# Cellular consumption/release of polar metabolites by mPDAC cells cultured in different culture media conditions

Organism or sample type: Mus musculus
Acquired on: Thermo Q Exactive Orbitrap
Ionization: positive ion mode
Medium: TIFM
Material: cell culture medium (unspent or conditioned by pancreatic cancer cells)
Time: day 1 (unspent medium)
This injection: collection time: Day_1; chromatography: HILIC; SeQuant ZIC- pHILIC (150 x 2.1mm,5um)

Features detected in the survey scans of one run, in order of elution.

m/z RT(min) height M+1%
464.336 1.86 7.5e5 -
646.662 1.86 7.1e5 -
647.460 1.86 6.5e5 -
91.407 1.86 6.2e5 -
629.555 1.86 6.0e5 -
560.416 1.86 5.6e5 -
630.566 1.86 5.4e5 -
656.583 1.86 5.3e5 -
707.600 1.86 4.8e5 -
76.174 1.86 4.7e5 -
752.635 1.86 4.6e5 -
294.448 1.86 4.6e5 -
804.679 1.86 4.4e5 -
86.626 1.86 4.2e5 -
82.626 1.86 4.1e5 -
766.642 1.86 4.0e5 -
165.625 1.86 3.9e5 -
674.463 1.86 3.8e5 -
116.023 1.86 3.7e5 -
261.135 1.86 3.7e5 -
536.168 1.86 3.6e5 -
192.272 1.86 3.6e5 -
844.669 1.86 3.2e5 -
542.209 1.86 3.0e5 -
108.151 1.86 3.0e5 -
93.019 1.86 2.8e5 -
419.317 1.88 9.9e5 -
628.552 1.88 9.0e5 -
430.390 1.88 7.8e5 -
898.610 1.88 7.4e5 -
834.602 1.88 7.3e5 62
355.369 1.88 6.9e5 -
449.186 1.88 6.7e5 -
784.584 1.88 6.3e5 -
149.024 1.88 6.2e5 -
515.414 1.88 6.1e5 -
332.289 1.88 5.6e5 -
784.723 1.88 5.5e5 -
159.432 1.88 5.3e5 -
159.549 1.88 5.3e5 -
